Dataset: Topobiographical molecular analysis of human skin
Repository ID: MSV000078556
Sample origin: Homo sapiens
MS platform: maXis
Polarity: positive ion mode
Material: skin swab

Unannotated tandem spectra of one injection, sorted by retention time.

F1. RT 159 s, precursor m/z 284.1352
111.044 308
125.060 364
196.084 439
205.091 999
247.130 336
265.144 952
266.138 336
267.192 374
282.138 700
282.169 308

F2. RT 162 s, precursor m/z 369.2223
143.107 69
149.064 69
168.106 85
197.109 104
262.986 112
315.195 85
350.156 80
367.171 335
367.210 390
369.225 999

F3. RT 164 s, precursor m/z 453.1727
140.043 328
155.072 252
179.069 154
181.048 495
199.062 111
209.079 599
210.089 220
227.089 999
228.093 141
325.092 154

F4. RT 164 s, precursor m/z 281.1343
91.057 40
139.034 100
141.090 51
165.087 94
189.062 42
205.124 40
239.058 42
247.131 114
279.117 49
281.136 999

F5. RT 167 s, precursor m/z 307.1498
101.058 59
133.097 122
181.048 120
209.087 66
233.097 63
265.148 61
277.061 72
289.143 104
305.136 79
307.150 999

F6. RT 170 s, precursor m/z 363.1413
105.032 578
123.044 685
163.076 911
164.079 539
167.070 891
181.088 999
189.088 970
285.110 617
315.120 460
343.158 548

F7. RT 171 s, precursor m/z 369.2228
153.090 96
181.050 117
181.081 130
183.098 127
317.031 106
349.207 127
351.198 209
367.170 559
367.207 999
369.222 814

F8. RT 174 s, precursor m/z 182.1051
107.069 79
129.022 23
131.042 13
149.044 13
154.073 39
163.024 14
163.132 999
164.136 85
165.136 17
182.105 395

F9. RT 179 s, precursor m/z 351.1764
109.065 143
185.109 98
211.150 122
250.106 98
271.092 129
281.041 101
291.110 115
315.182 98
349.161 307
351.177 999

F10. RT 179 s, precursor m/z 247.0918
109.101 65
124.034 65
128.059 65
189.109 70
193.119 108
197.118 93
211.133 68
227.096 73
238.071 70
247.093 999

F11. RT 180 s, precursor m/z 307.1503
95.093 33
161.094 41
171.060 33
180.073 63
229.077 32
234.076 34
249.151 37
291.102 35
305.140 54
307.150 999

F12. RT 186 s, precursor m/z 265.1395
105.070 41
119.083 41
121.098 47
189.126 41
207.136 51
209.116 175
229.142 114
249.144 157
263.122 84
265.140 999

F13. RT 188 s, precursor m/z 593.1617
139.039 281
151.038 551
181.049 333
289.072 424
303.084 654
307.150 999
309.162 285
441.118 686
442.121 476
593.161 274

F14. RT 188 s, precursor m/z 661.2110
149.061 189
151.036 206
177.055 219
181.049 999
319.117 313
341.153 155
343.099 217
365.200 173
367.208 153
403.139 184

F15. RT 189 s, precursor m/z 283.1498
105.068 30
113.058 30
125.093 45
154.077 42
179.058 31
181.058 37
181.122 41
253.088 109
281.171 67
283.151 999

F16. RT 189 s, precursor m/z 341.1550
105.034 165
153.091 80
163.075 999
164.077 92
181.050 72
291.163 76
321.163 66
339.116 72
339.174 139
341.155 466

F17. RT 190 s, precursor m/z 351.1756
151.073 61
159.114 98
184.111 63
199.113 65
259.066 80
315.173 80
332.167 63
349.162 208
349.202 126
351.177 999

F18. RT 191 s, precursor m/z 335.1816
99.042 82
117.072 79
137.055 85
148.032 89
149.060 193
150.061 253
153.093 85
167.097 85
333.162 92
335.181 999

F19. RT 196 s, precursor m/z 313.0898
105.033 190
127.111 87
149.059 999
152.059 112
155.106 90
251.102 85
261.184 87
279.139 166
311.151 125
311.185 148

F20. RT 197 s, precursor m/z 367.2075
133.103 54
197.114 52
251.124 85
307.152 44
309.163 96
349.195 89
365.135 838
365.193 257
365.227 119
367.208 999

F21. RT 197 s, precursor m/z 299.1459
99.081 79
151.109 90
165.090 85
179.109 88
223.130 142
225.113 94
263.161 81
265.142 250
283.156 219
299.144 999

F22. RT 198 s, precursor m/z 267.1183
105.068 145
107.085 220
125.097 165
165.103 155
191.103 150
225.045 170
229.075 325
231.136 210
265.138 630
267.120 999

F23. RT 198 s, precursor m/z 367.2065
207.099 62
251.124 438
252.130 101
291.156 78
309.166 185
310.172 69
349.197 82
365.135 766
365.192 220
367.207 999

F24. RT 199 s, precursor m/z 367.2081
167.066 54
223.129 66
251.124 346
252.125 50
291.151 69
309.166 193
349.198 116
365.135 919
365.190 284
367.208 999

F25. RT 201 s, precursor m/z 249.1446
123.078 47
159.122 49
183.136 65
189.018 50
194.092 55
201.075 50
217.088 49
233.156 50
247.130 70
249.146 999

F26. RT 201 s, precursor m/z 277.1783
107.044 228
123.014 271
142.065 314
190.081 228
211.075 999
225.092 469
232.170 351
233.173 234
237.088 555
241.183 308

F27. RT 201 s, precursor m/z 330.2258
105.032 323
107.087 223
149.059 999
167.142 311
207.133 130
277.148 151
277.180 151
279.141 257
295.188 172
307.135 142

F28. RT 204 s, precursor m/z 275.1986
111.043 106
112.042 103
129.054 152
135.112 106
147.063 262
149.096 167
158.065 114
175.145 156
203.150 114
273.171 999

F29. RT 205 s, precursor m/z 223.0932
109.059 55
116.059 49
121.103 55
139.079 99
147.051 55
183.055 57
203.107 53
205.121 80
207.137 123
223.093 999

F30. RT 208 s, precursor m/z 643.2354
151.038 999
152.043 180
169.048 226
313.088 535
313.146 143
331.150 180
332.152 117
337.208 129
343.144 120
351.120 115

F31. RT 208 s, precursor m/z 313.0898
99.045 142
105.033 465
111.082 178
149.059 999
151.036 158
165.133 142
193.163 165
211.168 155
277.148 142
293.214 139

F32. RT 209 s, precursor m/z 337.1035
197.123 41
209.820 43
235.132 43
241.077 43
253.118 43
267.090 46
301.181 49
319.153 61
335.181 443
337.103 999

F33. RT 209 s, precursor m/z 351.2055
165.126 311
170.056 304
171.066 514
181.133 326
225.107 420
236.121 282
315.198 290
335.181 290
349.159 608
349.197 999

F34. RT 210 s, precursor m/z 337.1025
143.107 59
153.088 69
155.107 80
157.022 50
179.103 88
215.135 48
283.168 62
302.216 52
335.181 550
337.104 999

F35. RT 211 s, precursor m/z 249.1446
109.102 58
131.080 86
133.097 56
137.099 52
187.014 64
187.115 52
201.123 52
233.115 54
237.121 54
249.145 999

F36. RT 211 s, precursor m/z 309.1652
100.105 52
141.069 62
151.115 54
155.104 52
172.125 54
183.101 62
217.117 75
225.116 62
307.190 77
309.167 999

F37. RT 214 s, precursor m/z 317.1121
105.033 328
135.075 105
149.059 999
150.063 337
263.199 124
280.162 121
281.177 121
299.149 170
315.180 144
317.112 370

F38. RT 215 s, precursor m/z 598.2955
124.999 173
131.089 28
184.073 447
185.077 64
267.149 35
295.111 32
321.115 37
340.176 34
595.348 42
598.297 999

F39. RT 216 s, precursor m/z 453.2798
111.084 70
165.103 65
183.103 92
227.129 98
373.205 63
415.250 59
433.258 63
436.279 57
451.266 512
453.281 999

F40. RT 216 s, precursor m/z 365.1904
119.083 150
167.105 150
179.104 208
211.130 184
249.108 276
291.198 247
349.199 179
363.179 422
363.221 359
365.192 999

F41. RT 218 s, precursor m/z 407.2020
227.124 92
241.123 88
249.107 110
251.124 198
269.137 88
293.130 65
309.163 81
353.170 86
405.184 167
407.202 999

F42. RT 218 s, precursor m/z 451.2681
107.048 571
149.091 404
167.107 488
225.113 440
227.126 488
309.129 476
335.174 404
413.220 523
449.218 809
449.253 999

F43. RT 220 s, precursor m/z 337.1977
97.067 64
144.113 59
189.086 59
195.112 61
209.087 66
279.157 59
321.168 97
335.142 72
335.180 282
337.196 999

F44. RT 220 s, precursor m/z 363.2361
109.064 306
143.105 587
144.110 306
163.074 893
164.080 281
195.100 343
217.143 999
343.178 325
345.227 968
346.231 518

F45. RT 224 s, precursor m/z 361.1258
105.032 476
163.074 999
164.079 146
167.148 99
281.176 93
289.176 93
325.204 95
329.100 131
333.131 202
343.209 88

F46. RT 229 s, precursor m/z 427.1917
125.093 103
133.097 139
151.039 112
267.165 186
275.126 130
373.141 121
378.230 127
389.203 118
425.213 477
427.190 999

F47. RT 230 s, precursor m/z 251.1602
135.114 49
136.990 57
149.093 53
153.049 55
153.094 53
222.111 53
235.175 73
240.128 53
249.147 157
251.160 999

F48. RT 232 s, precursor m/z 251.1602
91.054 70
121.103 73
125.111 73
138.058 76
160.986 73
167.105 124
177.091 76
207.134 103
233.146 118
251.161 999

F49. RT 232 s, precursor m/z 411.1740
147.116 297
217.082 999
231.127 226
245.147 226
249.117 322
251.161 245
373.224 309
374.226 677
409.211 303
409.254 348

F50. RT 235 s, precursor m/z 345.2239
105.032 534
157.083 165
163.074 999
164.077 237
249.185 145
291.191 185
293.207 178
309.208 171
327.177 201
343.118 171

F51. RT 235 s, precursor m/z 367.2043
105.068 52
151.108 48
249.150 46
277.215 51
313.177 48
333.200 71
365.136 999
365.191 106
365.229 127
367.208 229

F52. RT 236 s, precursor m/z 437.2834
143.105 58
163.075 100
320.161 58
327.236 67
359.242 91
393.223 71
434.272 67
435.236 268
435.264 279
437.287 999

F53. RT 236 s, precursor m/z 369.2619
121.099 100
125.064 136
267.161 151
269.174 98
277.217 118
349.196 145
351.250 142
353.190 112
367.137 106
367.207 999

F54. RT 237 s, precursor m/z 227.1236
109.101 95
123.081 73
149.059 236
152.114 60
165.122 63
189.122 59
207.138 86
209.153 122
225.112 60
227.125 999

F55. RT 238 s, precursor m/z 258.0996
105.033 396
106.036 56
163.075 999
164.077 172
197.012 20
225.149 16
239.127 373
240.131 76
241.137 15
258.101 231

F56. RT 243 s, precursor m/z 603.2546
261.109 381
262.113 58
364.177 57
365.135 999
365.177 52
366.139 193
367.107 75
367.211 53
515.202 80
569.323 67

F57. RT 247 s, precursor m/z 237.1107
105.033 613
106.037 58
115.073 53
125.059 28
130.073 34
163.074 999
164.078 137
195.110 29
219.155 31
237.112 30

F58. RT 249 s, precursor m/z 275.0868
105.036 81
107.085 81
125.096 105
167.140 81
190.025 84
217.120 93
245.094 87
257.243 96
273.132 138
275.088 999

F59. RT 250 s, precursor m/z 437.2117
171.122 65
214.151 65
273.158 67
291.196 125
385.265 72
387.180 81
417.267 76
434.258 67
435.270 999
437.213 370

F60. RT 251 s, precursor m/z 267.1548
109.102 84
161.129 71
169.087 76
172.057 81
173.093 71
209.117 97
212.044 79
231.141 152
249.144 89
267.156 999
